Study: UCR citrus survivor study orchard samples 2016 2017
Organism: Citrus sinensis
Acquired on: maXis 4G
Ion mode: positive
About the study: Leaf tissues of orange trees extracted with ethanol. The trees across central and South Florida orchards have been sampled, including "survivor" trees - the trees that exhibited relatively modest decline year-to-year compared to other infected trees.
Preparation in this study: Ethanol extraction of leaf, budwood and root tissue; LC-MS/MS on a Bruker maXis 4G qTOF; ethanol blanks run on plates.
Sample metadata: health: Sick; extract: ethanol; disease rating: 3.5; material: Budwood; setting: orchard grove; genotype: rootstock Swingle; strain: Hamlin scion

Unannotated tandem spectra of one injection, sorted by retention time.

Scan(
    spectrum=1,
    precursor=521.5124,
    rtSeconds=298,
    m_z=[112.121,129.074,235.052,247.934,253.719,259.944,269.078,278.195,305.347,333.845,340.129,350.055,380.024,391.913,393.827,396.323,401.020,409.116,430.939,451.501,454.939,458.195,476.870,498.489,498.718,498.925,499.003,499.488,501.135,502.882,507.175,507.501,507.744,508.500,509.984,516.515],
    intensity=[12.0,11.1,12.8,22.6,13.7,14.1,12.4,13.2,13.2,12.4,16.7,13.2,11.5,15.4,12.0,11.1,17.1,14.1,14.1,22.6,14.5,13.2,14.1,43.2,20.5,11.1,19.7,14.5,13.7,12.0,13.7,100.0,12.8,11.1,12.0,18.8]
)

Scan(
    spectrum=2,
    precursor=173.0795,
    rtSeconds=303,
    m_z=[84.953,87.045,97.990,132.004,142.986,149.939,150.017,155.000,155.067,156.963,161.037,168.025,170.045,173.080],
    intensity=[8.9,10.1,10.9,29.0,25.4,8.1,75.0,13.3,9.3,9.3,10.5,9.3,28.6,100.0]
)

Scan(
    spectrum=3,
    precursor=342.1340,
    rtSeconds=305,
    m_z=[79.020,82.073,160.077,163.080,173.134,177.061,189.784,197.883,212.924,216.069,225.964,229.086,234.958,236.071,240.063,252.909,258.077,271.043,281.080,282.077,283.080,283.257,284.058,286.075,298.049,304.898,312.002,313.073,317.997,323.270,325.093,326.099,330.084,340.123,340.166,342.137],
    intensity=[6.6,6.3,8.0,13.1,7.1,6.6,8.5,10.5,9.7,6.3,7.1,7.7,6.0,10.0,6.3,6.0,7.7,7.4,19.9,6.6,8.8,8.3,13.7,46.7,13.4,8.8,9.7,6.8,12.8,7.4,6.8,15.7,10.5,41.6,12.2,100.0]
)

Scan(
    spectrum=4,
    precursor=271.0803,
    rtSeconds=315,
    m_z=[88.073,128.063,137.059,137.099,154.989,180.055,185.048,191.183,195.014,195.989,198.096,201.042,204.061,209.080,212.037,219.028,219.050,220.026,221.069,227.052,233.054,236.006,236.070,242.044,242.987,243.060,244.042,248.050,251.044,252.060,256.261,256.764,257.073,258.958,269.083],
    intensity=[17.9,15.4,15.4,21.4,20.5,37.6,29.1,12.0,21.4,19.7,20.5,18.8,20.5,17.1,19.7,23.9,28.2,23.9,20.5,41.0,24.8,26.5,14.5,63.2,17.1,29.9,28.2,26.5,58.1,67.5,35.9,32.5,100.0,21.4,38.5]
)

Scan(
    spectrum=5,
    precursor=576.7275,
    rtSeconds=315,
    m_z=[117.054,130.066,131.068,159.091,170.061,245.145,284.073,322.948,389.872,392.662,403.132,403.432,427.145,436.106,438.351,448.679,467.172,467.716,470.184,471.200,471.683,484.197,503.200,505.215,512.194,520.175,521.010,521.224,527.725,533.219,537.211,541.241,559.277,563.238,569.734,576.731],
    intensity=[3.2,12.1,5.1,5.9,3.9,3.7,2.6,3.0,2.6,2.6,2.6,3.2,3.8,3.1,3.1,5.6,4.2,3.5,2.8,4.2,3.8,5.7,2.5,4.1,4.8,3.1,2.6,2.6,6.3,2.8,12.7,4.4,3.7,2.9,2.6,100.0]
)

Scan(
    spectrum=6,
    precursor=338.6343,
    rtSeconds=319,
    m_z=[95.051,98.977,116.987,123.118,134.996,135.080,140.002,158.010,173.100,176.023,177.079,195.062,197.096,208.053,209.130,211.073,215.107,216.117,221.108,225.086,229.100,234.099,243.099,251.073,252.105,255.106,257.138,259.102,264.079,264.107,265.093,273.110,274.100,292.994,316.117,337.107],
    intensity=[9.4,23.0,28.1,14.0,42.8,10.1,17.3,30.9,9.6,53.1,9.4,10.7,10.5,13.2,11.2,10.3,13.2,28.1,12.3,14.7,17.8,29.0,53.3,9.4,27.2,11.0,11.0,13.8,9.0,11.2,9.4,27.9,9.0,9.0,12.9,100.0]
)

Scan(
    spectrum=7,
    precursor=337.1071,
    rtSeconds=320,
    m_z=[98.954,121.065,141.007,141.073,153.008,158.010,176.054,188.068,196.109,197.077,198.111,207.096,215.065,215.176,220.078,221.125,222.064,234.090,235.175,243.105,249.063,259.893,260.909,261.133,266.044,266.918,266.990,268.115,270.079,274.150,294.914,299.086,317.085,319.027,327.104,337.110],
    intensity=[7.6,5.8,7.1,5.4,5.6,18.5,6.0,9.6,8.7,7.8,5.4,10.9,5.8,5.4,5.8,5.6,5.4,11.2,5.1,5.1,5.4,5.4,6.9,8.5,5.6,5.1,8.5,6.2,7.1,5.6,5.8,6.0,6.5,5.8,6.2,100.0]
)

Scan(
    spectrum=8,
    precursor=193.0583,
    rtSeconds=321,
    m_z=[96.053,108.989,141.072,143.030,150.015,150.053,152.854,155.026,155.084,159.069,160.020,161.038,170.000,170.042,170.203,170.863,170.948,172.041,179.048,179.166,181.030,181.052,182.050,183.091,184.053,185.064,186.065,187.047,191.046,193.058],
    intensity=[7.0,7.6,13.4,7.8,7.3,10.2,9.0,18.9,7.6,10.5,10.8,7.8,7.8,100.0,9.9,6.7,9.3,12.5,92.7,10.5,7.3,12.2,14.2,9.0,11.6,8.1,10.2,9.6,9.9,52.9]
)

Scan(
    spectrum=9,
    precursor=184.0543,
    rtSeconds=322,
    m_z=[110.861,117.981,123.118,125.009,128.060,136.029,143.053,143.122,143.986,148.048,148.137,152.029,153.069,155.088,159.968,161.038,163.091,169.071,170.042,171.050,171.212,173.045,178.034,179.049,180.053,181.122,182.054,184.054],
    intensity=[5.4,4.6,3.3,2.9,3.9,3.1,3.4,3.5,6.5,3.9,2.8,8.0,2.8,6.3,8.5,6.9,2.9,9.5,100.0,6.1,3.2,7.6,3.2,70.9,3.9,2.8,26.2,5.3]
)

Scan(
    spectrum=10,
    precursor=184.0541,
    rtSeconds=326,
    m_z=[102.918,128.064,129.068,133.042,133.977,139.055,142.043,146.061,152.033,153.066,155.087,156.028,156.047,157.018,157.064,159.969,160.971,161.037,162.005,166.002,168.061,170.044,170.073,172.042,173.049,174.070,178.061,178.951,179.048,180.052,182.009,182.051,184.052],
    intensity=[9.8,4.8,4.3,5.8,3.9,6.1,4.1,4.2,12.7,4.6,10.1,4.3,4.9,4.2,4.1,5.1,6.2,45.3,4.5,3.8,4.2,100.0,4.6,5.2,4.6,5.6,3.8,5.6,71.9,3.6,6.7,28.5,10.0]
)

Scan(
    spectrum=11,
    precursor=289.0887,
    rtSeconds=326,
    m_z=[161.040,169.914,170.044,175.041,185.065,187.041,211.082,212.075,213.056,229.087,230.093,246.046,248.059,251.069,255.043,257.068,259.064,261.002,263.023,266.072,266.760,266.820,267.074,269.077,275.016,275.077,275.157,276.081,277.072,278.080,281.030,284.088,285.043,287.089],
    intensity=[3.2,2.1,3.4,7.8,2.7,3.0,4.5,3.3,7.7,27.1,3.1,3.0,6.8,21.1,3.2,38.9,3.0,2.5,2.9,72.8,2.5,2.1,3.9,6.0,3.2,100.0,2.9,11.2,2.9,6.1,2.5,2.6,7.3,6.7]
)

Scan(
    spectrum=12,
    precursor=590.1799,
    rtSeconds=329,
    m_z=[175.041,183.081,211.078,229.087,230.090,248.061,257.066,266.071,266.296,267.067,275.078,285.043,303.057,304.058,362.102,365.109,371.107,371.307,372.108,380.111,381.116,476.139,477.145,478.138,485.141,497.157,541.119],
    intensity=[3.2,3.5,3.7,18.4,4.3,6.1,25.1,58.5,3.9,4.9,25.5,3.7,12.9,2.5,23.0,2.6,72.7,2.1,15.1,31.5,3.4,100.0,21.1,3.3,2.4,4.5,2.3]
)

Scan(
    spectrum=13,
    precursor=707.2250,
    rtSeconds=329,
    m_z=[229.087,251.070,252.073,257.067,266.071,269.079,270.083,275.077,292.096,303.051,362.105,371.106,372.108,380.109,476.139,477.142,479.147,480.153],
    intensity=[5.6,100.0,13.2,6.9,12.9,23.5,3.7,4.8,2.6,2.2,4.1,26.7,3.5,8.3,34.4,8.2,23.8,7.5]
)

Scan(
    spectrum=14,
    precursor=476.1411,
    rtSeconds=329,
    m_z=[229.086,230.090,251.069,252.072,257.068,266.072,269.080,275.077,303.057,362.100,371.106,380.111,476.139],
    intensity=[22.5,3.8,100.0,8.0,6.6,16.3,36.3,6.3,3.5,2.9,18.7,7.6,5.2]
)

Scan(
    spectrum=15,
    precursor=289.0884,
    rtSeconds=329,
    m_z=[81.072,155.088,159.044,161.039,175.041,185.066,187.044,211.080,212.087,213.056,218.955,224.036,229.054,229.087,231.030,248.064,251.072,255.016,257.067,257.296,258.068,265.811,266.073,266.249,266.311,267.046,267.072,269.077,275.077,276.080,281.037,284.087,285.042],
    intensity=[2.2,6.5,2.8,9.3,4.9,2.2,4.6,3.9,2.3,6.5,2.8,2.8,3.8,19.8,2.4,6.5,10.4,2.4,28.7,2.9,3.1,2.7,76.3,2.4,2.4,3.0,4.0,5.7,100.0,7.0,2.1,2.4,4.4]
)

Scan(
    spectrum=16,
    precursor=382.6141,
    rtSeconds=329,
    m_z=[116.081,129.049,151.959,156.088,157.087,166.071,167.087,175.042,187.038,221.036,223.031,229.085,230.089,248.063,250.063,251.068,257.066,258.048,263.305,266.071,267.074,275.076,277.861,285.051,286.000,287.092,303.053,307.047,319.045,320.881,362.102,371.001,371.106,372.103,380.048,380.112],
    intensity=[3.2,3.0,2.7,3.1,2.5,3.3,2.7,2.8,4.0,2.8,2.5,10.0,3.2,8.7,3.2,2.6,20.4,2.6,2.7,45.2,4.0,27.9,2.7,5.8,2.8,4.1,21.3,2.5,2.6,3.2,14.1,4.5,100.0,3.1,2.6,23.4]
)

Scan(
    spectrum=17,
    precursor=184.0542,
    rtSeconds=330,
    m_z=[96.992,97.970,115.011,133.979,137.037,141.958,142.987,143.099,144.986,152.033,159.925,159.968,160.987,161.037,164.031,170.042,172.973,173.049,173.822,175.042,179.074,184.054],
    intensity=[5.5,8.7,9.9,17.7,8.7,21.5,7.3,6.4,4.9,29.9,5.2,27.3,8.1,40.1,7.6,100.0,7.8,14.2,9.3,3.5,4.9,4.7]
)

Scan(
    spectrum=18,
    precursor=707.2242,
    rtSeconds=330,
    m_z=[130.062,132.991,195.104,251.068,252.069,267.948,269.081,344.077,360.037,378.060,383.155,405.119,414.080,441.343,445.928,448.928,452.393,454.470,463.173,476.656,479.117,479.152,480.161,481.177,494.799,510.499,514.098,526.514,556.748,575.788,588.753,591.958,603.548,608.768,684.958,705.509],
    intensity=[7.8,19.2,7.8,100.0,16.9,9.1,23.4,11.4,9.1,8.1,18.2,8.8,9.7,9.1,11.4,9.1,8.4,8.4,9.7,11.7,10.4,25.3,20.5,8.4,11.7,15.3,14.9,10.7,8.8,10.4,8.1,11.4,9.7,10.7,10.1,8.1]
)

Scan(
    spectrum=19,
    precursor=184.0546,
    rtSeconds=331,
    m_z=[97.966,113.962,121.065,133.983,139.005,141.961,155.091,155.993,159.970,160.965,161.037,162.010,170.044,170.072,170.219,171.079,172.977,173.047,178.978,179.046,181.123,182.054,184.051],
    intensity=[36.4,13.2,19.0,28.9,20.7,18.2,17.4,29.8,63.6,14.9,95.8,19.8,100.0,24.8,14.1,20.7,23.1,14.9,19.8,60.4,15.7,61.1,62.0]
)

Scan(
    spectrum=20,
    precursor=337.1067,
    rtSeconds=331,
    m_z=[98.976,116.988,117.993,120.090,141.071,145.100,153.010,158.014,159.013,160.088,171.082,175.077,176.026,182.060,183.120,194.945,199.039,205.041,208.078,209.139,213.088,220.829,221.114,223.150,226.074,231.132,245.124,247.077,251.179,261.094,277.198,293.948,294.919,315.093,325.185,337.108],
    intensity=[9.6,10.2,6.0,5.2,6.9,6.2,11.0,18.1,5.6,6.0,9.6,6.2,5.6,6.9,6.2,6.0,8.9,6.9,9.1,9.1,10.0,5.8,5.8,5.8,7.3,6.4,6.9,5.6,5.8,6.7,5.6,6.0,8.5,5.6,10.4,100.0]
)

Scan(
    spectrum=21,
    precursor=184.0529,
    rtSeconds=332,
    m_z=[115.974,124.973,133.982,138.963,141.941,141.962,142.046,142.986,152.030,159.970,160.986,161.039,162.020,163.935,166.954,170.044,170.074,170.148,170.182,172.012,177.981,178.992,182.051],
    intensity=[15.4,25.0,12.8,17.3,8.3,15.4,20.5,49.4,34.0,76.9,20.5,68.0,10.3,8.3,11.5,100.0,26.3,10.9,21.2,17.9,11.5,15.4,44.9]
)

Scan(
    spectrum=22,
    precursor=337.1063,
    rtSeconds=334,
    m_z=[98.097,141.024,143.115,185.014,189.055,203.024,204.028,205.025,206.914,224.177,230.084,234.954,244.100,248.941,249.859,255.089,260.922,270.943,276.912,279.083,279.189,286.079,291.872,293.080,297.903,303.095,305.237,308.104,308.908,310.068,312.913,315.094,316.046,333.090,335.204,337.108],
    intensity=[5.2,4.0,4.4,10.2,3.6,4.2,4.0,9.8,3.6,4.8,4.4,6.4,6.6,4.4,4.0,3.4,5.0,3.8,6.4,4.6,6.4,6.8,5.8,4.4,7.4,3.8,6.8,3.8,5.8,3.8,4.8,3.8,6.4,6.0,4.0,100.0]
)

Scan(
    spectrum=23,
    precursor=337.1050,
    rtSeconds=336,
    m_z=[101.062,111.044,129.058,147.118,179.169,185.012,192.987,206.079,207.878,208.939,215.075,226.060,229.083,241.021,243.028,245.137,252.955,261.066,265.933,267.065,272.234,272.931,276.921,277.029,280.895,290.070,294.036,305.178,308.905,316.040,323.147,334.203,335.072,335.168,335.228,337.108],
    intensity=[7.6,6.5,13.0,10.0,5.6,5.6,8.1,7.9,6.0,5.6,7.9,6.0,7.2,4.9,5.1,12.5,6.0,12.0,5.3,6.5,5.6,7.6,5.1,7.2,4.9,5.1,9.3,7.6,6.0,5.1,6.7,4.9,9.5,7.6,6.2,100.0]
)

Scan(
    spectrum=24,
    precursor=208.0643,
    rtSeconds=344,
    m_z=[79.056,84.960,97.991,102.967,123.113,125.984,131.972,132.016,143.091,143.995,148.017,154.975,156.026,161.994,172.055,175.990,176.044,176.106,176.174,181.064,184.085,184.974,185.049,185.239,185.963,186.967,194.051,198.071,199.041,199.072,200.046,204.067,208.062],
    intensity=[7.1,40.7,7.1,9.7,6.7,8.6,6.3,8.6,6.7,17.9,8.2,13.8,13.1,8.6,10.4,7.1,34.0,10.1,9.0,7.1,7.5,19.0,100.0,9.0,6.7,9.7,69.0,9.3,8.6,26.5,7.8,16.8,49.2]
)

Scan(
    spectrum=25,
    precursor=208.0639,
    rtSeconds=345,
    m_z=[114.967,129.007,129.947,144.017,149.025,153.020,154.074,155.037,160.030,161.023,162.008,165.021,167.010,167.036,167.085,169.040,170.027,171.085,176.046,183.049,184.937,185.047,185.167,186.150,190.921,194.052,196.811,197.061,198.069,199.065,200.046,208.065],
    intensity=[5.9,5.1,5.9,5.3,7.1,6.7,5.1,6.1,8.9,7.7,13.0,5.3,5.5,4.9,5.9,13.2,7.5,8.9,7.3,7.1,5.5,100.0,5.7,5.5,8.3,91.0,6.3,22.0,4.9,17.1,12.6,46.5]
)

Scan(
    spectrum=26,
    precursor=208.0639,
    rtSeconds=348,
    m_z=[114.972,118.015,125.988,129.012,135.018,140.035,143.995,147.022,148.089,152.065,153.025,154.082,155.053,159.973,162.010,163.047,164.024,167.027,169.031,170.026,176.006,179.032,182.061,185.048,186.975,188.050,188.082,191.043,194.012,194.054,197.058,198.002,199.058,205.070,206.064,208.064],
    intensity=[3.9,4.2,6.2,3.2,3.7,3.3,5.5,3.4,3.2,3.4,3.7,3.9,4.8,3.4,4.6,4.0,4.0,4.0,6.0,9.7,3.6,3.6,5.0,100.0,4.0,4.1,3.2,3.6,4.2,66.6,6.7,7.7,10.1,3.2,6.5,58.6]
)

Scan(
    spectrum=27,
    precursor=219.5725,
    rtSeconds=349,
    m_z=[90.977,99.082,123.098,132.090,136.959,147.021,154.046,154.970,156.970,158.028,158.985,161.064,161.108,167.003,171.084,185.050,189.047,194.049,195.940,197.050,198.158,199.043,200.040,201.168,206.060,207.013,207.045,208.056,214.061,215.025,216.967],
    intensity=[17.7,14.4,13.1,19.6,14.4,18.3,20.9,19.0,15.7,15.7,18.3,23.5,15.0,14.4,15.7,22.2,19.0,100.0,14.4,28.8,19.6,33.3,13.1,22.9,25.5,20.9,86.9,37.3,19.0,23.5,15.0]
)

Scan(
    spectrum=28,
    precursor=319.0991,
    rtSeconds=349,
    m_z=[131.087,145.105,159.084,171.011,186.017,220.020,229.053,254.040,259.101,262.024,262.070,265.060,267.182,273.060,273.087,275.036,275.167,278.141,280.284,281.080,281.222,281.254,289.105,290.018,290.061,291.065,296.078,296.232,296.326,299.093,305.089,305.273,306.048,306.088,314.094,317.089],
    intensity=[4.1,2.9,2.9,3.0,3.1,3.2,7.7,2.9,23.0,4.0,3.0,2.9,2.8,2.9,3.3,4.1,2.8,2.8,2.9,43.5,3.1,2.9,2.9,6.1,10.0,2.9,23.0,2.9,2.9,18.2,100.0,5.2,3.7,3.0,8.8,4.0]
)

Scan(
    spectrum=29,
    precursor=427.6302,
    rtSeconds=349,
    m_z=[155.043,168.036,171.065,176.003,194.104,227.071,233.122,243.066,251.051,257.072,259.101,260.100,265.065,273.127,290.033,290.062,296.084,305.040,305.086,315.097,316.878,339.146,350.895,351.076,361.055,362.043,379.070,380.079,384.772,385.684,402.896,404.194,404.660,407.140,416.126,425.128],
    intensity=[13.0,13.0,15.1,12.6,11.3,15.1,13.0,14.7,16.8,11.3,32.8,14.7,16.0,15.1,12.6,12.6,34.4,12.6,87.4,11.8,12.2,13.4,13.0,29.0,18.1,12.2,100.0,19.3,12.2,14.3,11.8,12.6,30.7,11.8,95.0,45.8]
)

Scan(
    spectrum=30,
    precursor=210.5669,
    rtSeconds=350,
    m_z=[99.995,116.977,129.061,138.021,140.953,144.003,147.027,152.063,156.081,160.987,167.041,167.074,168.077,168.957,169.074,172.970,176.043,176.971,181.087,183.109,184.969,185.047,185.100,186.964,188.796,194.053,196.109,197.056,199.060,201.022,202.096,203.083,204.975,208.067],
    intensity=[15.8,7.2,6.8,16.6,8.7,12.8,24.1,9.8,11.7,7.9,11.3,7.2,10.6,8.3,12.8,14.0,48.3,14.0,8.7,11.3,15.5,69.8,12.5,12.1,11.3,100.0,6.4,66.4,21.5,7.6,11.7,8.7,6.0,44.9]
)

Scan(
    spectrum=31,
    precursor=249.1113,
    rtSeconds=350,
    m_z=[81.075,107.048,149.015,161.024,163.211,184.971,185.967,200.063,204.068,218.091,228.062,228.960,230.090,237.075,242.953,249.112],
    intensity=[16.1,6.6,9.9,13.2,8.3,8.7,7.8,14.1,9.9,10.3,12.8,7.8,11.6,13.6,10.3,100.0]
)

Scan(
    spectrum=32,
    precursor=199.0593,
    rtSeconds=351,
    m_z=[105.036,106.992,132.019,138.953,151.979,156.921,156.961,158.968,161.016,174.975,175.982,176.012,176.049,176.989,178.036,181.066,184.951,185.047,185.159,192.932,192.986,194.002,194.054,194.993,196.072,197.059],
    intensity=[7.2,9.9,8.7,22.0,10.6,6.1,20.1,9.1,9.5,100.0,5.3,23.9,14.4,20.5,9.9,9.1,12.5,34.5,11.4,14.0,26.9,8.0,36.4,11.7,16.7,16.3]
)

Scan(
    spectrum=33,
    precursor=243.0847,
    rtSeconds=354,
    m_z=[74.974,108.957,113.953,115.054,131.044,131.976,153.069,163.138,175.036,176.980,177.056,188.079,189.020,189.056,194.992,199.079,214.073,215.089,217.089,227.075,228.081,231.087,241.080],
    intensity=[27.9,52.4,37.7,47.5,42.6,39.4,44.3,24.6,77.1,77.1,36.1,62.3,34.4,47.5,27.9,24.6,52.4,57.4,62.3,100.0,36.1,37.7,62.3]
)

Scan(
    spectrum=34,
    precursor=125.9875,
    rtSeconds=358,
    m_z=[84.960,93.019,102.972,112.028,115.021,115.050,122.984],
    intensity=[100.0,4.3,6.1,7.1,3.3,9.9,7.8]
)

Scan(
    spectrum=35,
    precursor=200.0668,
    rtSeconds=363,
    m_z=[106.994,117.069,125.003,139.954,140.966,143.994,145.066,152.062,153.064,158.005,159.039,167.035,168.042,171.079,174.992,175.974,176.014,176.043,176.976,177.052,177.191,178.019,181.987,185.045,186.055,187.136,188.978,189.053,191.063,193.022,194.055,194.977,197.097],
    intensity=[6.6,8.7,8.7,6.1,6.6,5.0,15.1,14.6,5.8,20.6,11.9,16.1,13.5,4.8,6.3,11.6,13.2,16.1,29.1,100.0,8.7,9.0,6.3,7.9,25.1,5.6,6.3,8.5,7.7,7.7,9.3,5.0,4.0]
)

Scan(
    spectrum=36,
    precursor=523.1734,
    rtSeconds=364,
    m_z=[265.085,266.088,281.081,282.081,288.086,297.091,299.091,399.116],
    intensity=[100.0,14.6,17.9,3.7,2.6,2.4,6.3,3.4]
)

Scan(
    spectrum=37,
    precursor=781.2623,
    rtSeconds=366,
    m_z=[259.099,265.085,266.089,270.072,279.082,281.080,282.085,287.079,288.086,296.083,297.091,299.090,305.083,315.058,333.063,399.122,401.120,407.119,408.124,416.125,417.125,425.128,520.165,520.674,521.153,522.121,523.177,524.179,528.165,528.666,529.171,536.160,536.659,537.160,539.168,540.175],
    intensity=[7.8,100.0,13.5,3.5,3.3,57.9,6.3,8.3,8.2,11.2,7.2,15.4,3.4,3.1,4.9,11.6,3.1,5.4,8.4,22.0,2.8,6.9,2.2,3.0,7.1,2.7,14.6,5.0,21.4,10.3,4.9,26.9,11.3,5.0,14.1,3.6]
)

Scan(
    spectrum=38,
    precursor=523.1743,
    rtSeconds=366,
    m_z=[205.050,243.068,259.098,260.103,261.106,262.108,265.084,266.091,267.091,281.079,282.086,287.076,290.078,296.081,297.086,305.084,315.059,333.068,353.114,401.122,407.117,408.131,410.138,416.125,521.159,521.655],
    intensity=[2.1,4.0,11.9,7.3,6.9,4.1,100.0,12.4,2.6,14.3,2.9,4.3,3.3,5.5,2.8,2.6,4.8,8.6,2.0,8.0,2.3,2.9,3.1,7.0,5.1,4.3]
)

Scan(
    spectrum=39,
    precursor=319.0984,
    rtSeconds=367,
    m_z=[167.040,177.045,185.058,189.057,193.052,198.067,202.027,203.071,205.050,213.090,217.046,217.085,226.064,229.053,241.091,243.065,259.098,260.102,270.059,272.052,273.061,278.072,281.079,287.077,287.261,288.080,296.082,297.070,297.171,298.072,299.086,305.087,306.088,308.098,315.059,317.085],
    intensity=[2.6,3.1,3.3,3.6,3.0,3.4,3.3,2.9,4.8,2.9,5.0,4.0,4.5,4.1,8.8,5.6,37.7,5.8,2.8,3.6,2.2,10.7,38.7,26.2,2.9,2.4,76.1,3.2,2.9,3.7,16.5,100.0,4.3,3.0,9.5,3.3]
)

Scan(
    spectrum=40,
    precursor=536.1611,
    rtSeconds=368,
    m_z=[205.049,217.053,259.097,260.099,281.080,282.084,287.079,296.083,299.091,300.096,333.067,416.120,536.158],
    intensity=[3.2,2.8,28.9,3.4,100.0,14.0,3.2,4.7,29.1,3.7,2.3,5.7,4.7]
)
